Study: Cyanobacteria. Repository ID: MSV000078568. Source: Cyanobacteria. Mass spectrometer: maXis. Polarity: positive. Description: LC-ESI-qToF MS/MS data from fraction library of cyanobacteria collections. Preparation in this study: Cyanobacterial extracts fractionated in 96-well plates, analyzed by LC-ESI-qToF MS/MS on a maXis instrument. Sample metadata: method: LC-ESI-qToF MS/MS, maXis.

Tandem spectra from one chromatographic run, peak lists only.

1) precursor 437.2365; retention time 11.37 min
#m/z	height
123.115	4
158.962	4
184.893	7
186.187	5
214.252	4
297.159	4
297.711	7
309.127	4
320.868	4
320.911	4
343.975	4
347.165	6
351.218	5
366.997	5
367.226	4
389.354	4
393.291	5
434.285	9
435.224	4
435.293	5
435.421	3
437.235	100

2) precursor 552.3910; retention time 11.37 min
#m/z	height
97.097	36
226.249	36
245.193	43
266.285	40
280.082	40
282.318	88
284.299	43
291.243	43
292.011	49
315.154	45
356.291	37
358.367	38
425.213	40
470.221	48
471.365	45
481.261	40
485.290	50
492.537	54
509.420	50
514.522	33
516.863	40
522.357	39
533.492	40
550.309	50
550.367	47
550.467	53
550.537	37
550.619	100

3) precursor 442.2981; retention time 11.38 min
#m/z	height
158.972	40
187.135	40
243.283	36
309.102	48
313.164	32
319.134	40
341.189	50
355.266	41
383.221	42
397.256	47
401.280	32
423.258	36
439.240	83
439.352	33
439.505	96
440.509	41
442.303	100

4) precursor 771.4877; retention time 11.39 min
#m/z	height
146.815	6
158.967	18
174.080	7
226.951	20
287.148	6
295.268	8
303.202	8
306.184	8
324.106	7
362.926	7
430.913	8
498.903	20
603.432	10
606.349	7
634.414	8
634.874	6
636.409	9
637.444	7
703.513	18
704.507	9
706.399	6
768.583	6
768.656	9
768.717	6
769.446	7
769.560	9
769.738	8
771.483	100

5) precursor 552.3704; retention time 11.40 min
#m/z	height
111.118	28
149.139	30
180.012	24
194.970	26
223.113	26
254.298	26
270.277	28
271.142	25
271.286	26
282.312	43
290.272	30
310.108	24
321.342	24
354.336	27
383.288	25
481.254	38
482.266	38
488.258	27
499.541	26
507.356	26
536.542	60
549.360	40
549.430	43
550.335	46
550.444	34
550.627	100
550.697	30
550.828	35

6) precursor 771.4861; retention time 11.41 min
#m/z	height
158.963	8
161.023	8
164.921	8
226.953	28
227.955	7
228.958	7
327.238	7
348.349	9
422.227	7
430.918	18
449.210	8
494.564	7
498.898	7
499.932	13
528.521	7
533.212	7
566.890	18
593.470	7
636.414	13
680.541	9
703.505	12
704.404	10
704.452	8
704.510	17
705.525	7
769.497	14
769.586	10
771.487	100

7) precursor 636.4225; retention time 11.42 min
#m/z	height
158.962	21
225.059	18
226.950	45
227.964	15
252.141	15
297.321	17
330.218	13
357.317	20
362.918	36
396.224	13
407.227	17
419.194	13
419.234	13
420.217	17
430.912	33
509.222	13
509.258	17
556.851	18
565.900	14
569.323	50
570.317	15
590.903	17
602.552	13
617.425	17
627.660	14
633.447	24
634.414	80
636.421	100

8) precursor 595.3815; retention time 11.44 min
#m/z	height
109.098	5
144.933	6
158.969	6
200.097	6
201.106	6
205.105	7
226.952	24
252.263	5
253.109	5
254.289	5
255.293	6
294.274	6
320.861	6
363.168	6
388.852	5
392.944	6
492.548	10
509.270	7
525.291	22
526.288	9
529.316	6
547.274	6
577.523	8
578.421	9
592.353	6
593.345	7
593.405	11
595.383	100

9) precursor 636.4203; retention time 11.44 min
#m/z	height
158.965	34
226.952	54
247.120	15
261.129	15
294.935	19
303.189	25
304.272	15
343.186	15
355.146	15
362.926	48
363.927	14
379.190	29
394.199	19
396.218	30
430.913	31
431.846	16
436.853	14
470.929	17
477.121	14
498.897	25
543.500	16
570.322	24
571.320	16
592.434	18
597.409	15
633.423	31
634.411	21
636.422	100

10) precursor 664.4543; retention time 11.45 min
#m/z	height
57.034	10
132.984	9
149.025	11
158.964	16
175.119	11
226.950	15
250.189	9
281.193	10
311.300	10
325.272	9
326.285	10
357.167	11
396.229	22
397.223	9
438.223	22
474.213	9
485.220	9
494.558	12
498.905	11
526.322	9
594.406	10
595.834	12
661.378	20
662.324	10
662.444	31
662.564	10
662.760	16
664.456	100

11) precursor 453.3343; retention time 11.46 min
#m/z	height
161.135	6
187.036	32
188.043	5
228.268	4
231.100	6
273.092	6
320.868	5
383.244	4
385.245	6
394.211	5
450.295	5
451.221	18
453.333	100

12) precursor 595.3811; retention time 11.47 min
#m/z	height
127.030	5
184.977	6
226.949	16
228.223	6
252.878	6
254.879	6
259.123	5
261.100	6
273.184	6
287.144	6
388.871	6
464.519	8
477.921	7
480.291	6
510.584	7
525.291	19
530.325	7
536.295	6
548.266	7
548.593	6
578.423	9
592.414	6
592.668	6
593.233	6
593.371	9
593.477	13
593.669	6
595.383	100

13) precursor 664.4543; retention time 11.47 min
#m/z	height
137.059	6
229.065	6
251.150	6
322.231	6
331.069	6
358.265	6
362.924	7
395.180	6
396.209	6
398.208	6
438.226	6
439.225	6
456.846	6
507.244	9
581.334	7
586.506	6
594.507	8
595.508	6
606.437	7
623.413	6
634.365	6
660.545	7
660.898	6
661.393	9
662.374	8
662.442	20
662.754	14
664.454	100

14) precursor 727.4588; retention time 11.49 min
#m/z	height
189.128	5
200.951	6
214.118	5
215.144	5
221.084	6
253.068	6
327.156	6
353.104	6
362.921	5
424.778	6
467.222	5
494.580	5
641.467	6
642.481	5
644.530	6
646.538	5
657.343	5
661.420	6
662.628	8
663.427	10
664.452	13
685.434	6
685.675	5
724.517	8
724.559	9
725.427	6
725.584	7
727.460	100

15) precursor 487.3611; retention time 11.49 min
#m/z	height
156.136	10
173.075	8
200.086	9
268.017	11
280.965	9
317.068	9
319.144	11
347.172	10
352.798	8
352.917	12
354.107	10
393.275	9
414.836	10
430.383	8
456.261	8
469.220	9
485.289	100
485.345	11
485.393	52
485.791	40
487.363	79

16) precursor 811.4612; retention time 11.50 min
#m/z	height
145.100	17
150.130	15
158.963	15
173.078	17
177.113	15
183.101	16
203.129	17
387.162	16
395.314	26
423.233	16
430.912	15
457.363	18
460.185	19
482.177	21
483.183	16
531.414	19
537.907	18
543.444	15
543.523	15
576.421	17
617.465	16
621.453	15
743.396	19
743.483	15
798.229	16
809.471	20
809.560	27
811.455	100

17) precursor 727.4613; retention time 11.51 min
#m/z	height
180.899	5
184.172	5
226.959	5
241.090	5
252.882	6
253.073	5
311.188	5
353.105	5
479.258	6
494.567	7
529.400	5
605.428	5
612.579	6
620.427	7
639.896	7
660.426	8
664.453	13
664.623	6
668.611	6
679.420	5
685.337	5
687.451	6
687.537	7
723.400	9
724.572	6
725.583	7
725.691	7
727.461	100

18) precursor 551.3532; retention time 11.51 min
#m/z	height
122.096	11
140.079	10
142.956	8
185.115	8
236.171	8
257.061	9
265.972	9
283.319	7
295.145	8
304.157	7
338.347	7
355.225	9
426.359	9
465.241	12
481.258	28
482.268	28
485.241	7
487.120	8
504.254	7
508.541	8
519.822	9
523.254	8
548.633	11
549.311	10
549.341	13
549.406	7
549.445	7
551.356	100

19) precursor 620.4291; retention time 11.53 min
#m/z	height
127.039	8
147.112	9
153.053	7
163.147	8
173.073	9
210.924	8
254.286	8
282.308	9
284.283	8
303.190	8
367.196	8
398.300	10
420.885	7
424.311	8
435.149	9
451.225	8
463.277	8
575.271	9
579.431	9
600.458	11
602.428	9
617.354	9
617.388	9
617.444	10
617.523	11
618.418	68
618.485	8
620.430	100

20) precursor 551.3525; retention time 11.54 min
#m/z	height
142.057	7
167.031	8
170.093	7
171.060	10
184.069	7
199.096	7
227.127	7
252.296	8
257.115	6
297.337	8
298.340	14
394.223	6
407.219	6
464.550	7
467.166	7
481.261	26
482.266	10
488.487	7
507.589	6
508.545	18
508.616	9
509.543	11
516.565	7
548.863	9
549.212	7
549.451	16
549.516	7
551.353	100

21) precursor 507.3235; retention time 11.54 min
#m/z	height
116.105	9
125.024	8
132.077	7
169.085	8
171.065	8
175.016	8
188.046	7
219.210	7
226.947	7
270.323	7
272.083	8
272.264	7
284.312	7
363.176	8
382.205	7
401.133	8
415.737	7
419.353	8
426.795	7
437.239	21
504.319	11
505.193	7
505.309	14
505.338	15
505.417	7
505.511	7
505.757	7
507.328	100

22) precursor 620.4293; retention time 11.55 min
#m/z	height
108.084	4
161.137	4
179.182	4
229.165	4
235.096	5
285.141	4
297.282	4
301.255	4
312.893	4
316.151	4
334.236	6
341.220	4
350.312	4
540.877	4
581.469	4
584.381	4
586.388	4
602.486	5
603.409	5
616.541	4
617.429	5
617.474	5
617.515	5
617.872	4
618.188	4
618.414	47
618.688	4
620.428	100

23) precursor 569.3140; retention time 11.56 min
#m/z	height
150.020	7
158.966	9
173.073	6
226.950	29
227.085	6
256.286	6
283.309	6
294.940	6
298.268	6
298.945	6
300.817	5
312.295	6
315.196	6
362.930	13
431.919	10
437.223	6
499.390	6
509.698	8
511.560	6
522.574	9
543.157	6
566.336	6
566.484	6
566.573	9
566.619	11
567.402	13
567.634	6
569.312	100

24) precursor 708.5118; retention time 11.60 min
#m/z	height
149.010	2
183.101	3
226.953	3
327.076	4
363.171	3
383.141	8
384.145	4
439.202	35
440.208	4
480.266	2
495.266	91
496.270	40
497.272	10
551.329	58
552.332	24
553.331	6
607.392	20
608.390	9
637.413	3
663.454	100
664.460	31
665.460	11
666.461	4
705.407	6
705.466	3
706.449	3
706.484	4
708.510	90

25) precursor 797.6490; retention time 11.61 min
#m/z	height
94.076	13
121.086	10
136.112	96
137.113	26
138.110	11
226.954	16
294.940	10
320.865	10
353.127	10
362.927	16
437.261	9
463.283	12
593.374	11
600.415	9
663.450	15
664.455	33
665.462	12
686.508	11
687.453	9
711.503	11
726.853	11
727.459	29
728.431	9
794.653	12
795.534	12
795.604	15
795.775	10
797.650	100

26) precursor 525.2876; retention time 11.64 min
#m/z	height
158.967	4
182.894	5
256.959	5
285.303	5
286.309	7
298.345	5
316.884	5
327.206	6
333.725	5
352.346	4
354.303	4
399.258	5
409.777	4
417.248	6
437.244	5
456.831	6
480.510	5
486.224	5
509.404	5
520.812	5
522.467	4
522.598	54
522.809	6
523.209	5
523.244	5
523.291	11
523.600	29
525.288	100

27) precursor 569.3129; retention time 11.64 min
#m/z	height
158.965	14
160.030	7
226.952	18
227.956	8
231.088	11
243.122	10
265.971	9
269.111	7
277.295	9
294.933	7
319.131	7
326.295	9
362.929	16
364.949	8
371.242	9
430.924	13
432.940	8
449.194	8
451.508	8
454.342	7
522.567	15
530.525	14
566.322	7
566.634	7
566.910	8
567.309	12
567.407	17
569.313	100

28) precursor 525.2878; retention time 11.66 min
#m/z	height
179.145	4
184.066	4
184.888	4
226.963	4
232.127	4
254.285	3
255.293	5
270.323	4
342.180	4
352.234	4
355.247	3
358.138	4
401.895	4
425.185	4
455.267	4
456.304	5
458.941	7
487.388	3
491.293	4
492.564	4
507.419	4
521.298	4
522.289	3
522.504	5
522.596	24
523.266	3
523.601	18
525.288	100

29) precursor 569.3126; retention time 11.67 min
#m/z	height
118.996	7
127.037	6
129.988	6
158.971	10
191.176	6
199.093	6
226.950	10
229.234	7
259.200	8
287.104	8
289.175	6
321.096	6
362.924	7
427.181	6
430.906	9
435.161	6
482.204	6
485.790	6
503.285	8
510.562	6
512.569	6
532.362	6
548.551	6
551.333	5
565.578	6
566.559	6
567.646	7
569.312	100

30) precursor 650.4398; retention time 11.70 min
#m/z	height
107.964	13
226.949	13
359.201	8
361.256	8
363.191	8
379.921	9
387.127	7
420.219	7
430.904	11
451.217	8
509.295	9
514.383	7
532.509	8
555.495	9
564.585	9
569.367	8
606.415	7
618.565	8
631.196	10
634.451	8
637.352	7
647.393	9
647.531	8
648.317	7
648.424	38
648.568	9
648.899	13
650.439	100
